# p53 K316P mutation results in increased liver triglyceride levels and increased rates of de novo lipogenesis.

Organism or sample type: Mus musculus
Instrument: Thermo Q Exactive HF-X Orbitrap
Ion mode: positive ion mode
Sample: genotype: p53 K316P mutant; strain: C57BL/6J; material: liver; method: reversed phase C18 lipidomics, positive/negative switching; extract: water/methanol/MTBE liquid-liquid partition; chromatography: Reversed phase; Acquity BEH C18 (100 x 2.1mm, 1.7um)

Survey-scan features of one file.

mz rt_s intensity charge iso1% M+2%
996.8955 919 3.6e6 1 58 -
1054.9736 919 2.3e6 1 85 -
1878.6658 919 2.3e6 1 114 -
808.8115 919 1.9e6 - - -
1068.9893 919 1.8e6 1 96 -
1207.0571 919 1.4e6 - - -
713.6448 919 1.2e6 - - -
1002.9436 920 2.6e7 1 69 30
1016.9590 920 2.5e7 1 73 29
915.8393 920 9.9e6 - - -
941.8584 920 6.7e6 - - -
923.8441 920 4.6e6 1 47 -
641.5876 920 4.5e6 1 51 -
1847.6981 920 3.9e6 1 100 76
945.8206 920 2.6e6 1 50 -
1873.7142 920 2.0e6 - - -
845.7446 920 1.8e6 - - -
1875.7212 920 1.8e6 - - -
861.7764 920 1.4e6 - - -
1826.6355 921 1.1e7 1 147 92
897.8284 921 7.6e6 1 53 -
914.8590 921 7.2e6 - - -
1852.6517 921 6.5e6 1 121 75
1821.6863 921 6.4e6 1 108 61
919.8073 921 3.6e6 - - -
1770.5649 921 2.3e6 1 109 -
613.5556 921 2.2e6 - - -
429.3190 921 1.2e6 - - -
1108.7903 921 1.0e6 - - -
992.7487 921 9.9e5 - - -
1800.6189 923 1.1e7 1 135 92
1796.6788 923 7.8e6 - - -
889.8219 923 5.6e6 - - -
949.8983 923 4.6e6 - - -
1775.6073 923 3.7e6 - - -
1411.2202 923 3.4e6 1 103 52
369.3372 923 1.8e6 - - -
1203.8577 923 1.7e6 - - -
619.3097 923 1.5e6 - - -
329.1676 923 1.2e6 - - -
332.3314 923 1.2e6 - - -
324.3263 923 1.1e6 - - -
892.7399 923 1.0e6 - - -
885.7891 924 2.1e7 1 68 -
940.8756 924 6.0e6 - - -
950.9098 924 4.9e6 1 62 -
268.2638 924 2.6e6 - - -
931.7760 924 1.9e6 - - -
1201.8670 924 1.7e6 - - -
966.8896 924 1.7e6 - - -
1087.7995 924 1.6e6 - - -
312.3627 924 1.3e6 - - -
1022.9134 924 1.3e6 - - -
368.4255 925 1.1e7 - - -
964.9258 925 3.7e6 1 91 -
369.3519 926 1.0e7 1 29 -
1135.9842 926 3.1e6 1 73 -
806.7953 926 1.4e6 1 75 -
834.6026 926 1.2e6 - - -
1160.0549 926 1.0e6 - - -
746.6359 926 9.8e5 - - -
787.6692 926 9.3e5 - - -
1131.0283 928 1.5e7 1 82 33
1105.0124 928 1.1e7 1 61 30
1157.0438 928 8.9e6 1 82 -
831.7439 928 4.6e6 1 64 26
998.9110 928 4.3e6 - - -
858.8265 928 2.7e6 - - -
787.6048 928 2.3e6 - - -
862.8272 928 2.3e6 - - -
1006.9756 928 2.2e6 1 84 -
1109.9683 928 2.0e6 - - -
559.5450 928 1.8e6 - - -
805.7295 928 1.7e6 1 79 -
1162.0006 928 1.6e6 - - -
561.5612 928 1.5e6 - - -
1062.9433 928 1.4e6 - - -
1215.1219 928 9.0e5 - - -
673.6142 929 5.5e6 1 46 -
643.6030 929 4.1e6 1 40 -
832.8125 929 3.7e6 1 62 -
645.6186 929 2.9e6 - - -
1032.9901 929 2.5e6 1 83 -
535.5454 929 2.3e6 - - -
1451.2237 929 2.1e6 1 85 -
1078.9933 929 2.0e6 - - -
837.7724 929 1.6e6 1 67 -
807.5741 929 1.6e6 - - -
808.7393 929 1.1e6 - - -
1425.2099 929 9.7e5 - - -
766.6920 929 9.0e5 - - -
647.5982 930 1.3e7 1 47 29
1036.9270 930 6.3e6 1 73 -
782.5700 930 4.2e6 1 49 -
1394.1909 930 3.1e6 1 106 61
1183.0582 930 2.9e6 1 80 -
953.8395 930 2.4e6 - - -
796.7395 930 1.7e6 - - -
1573.2684 930 1.3e6 1 116 -
834.7578 930 1.2e6 - - -
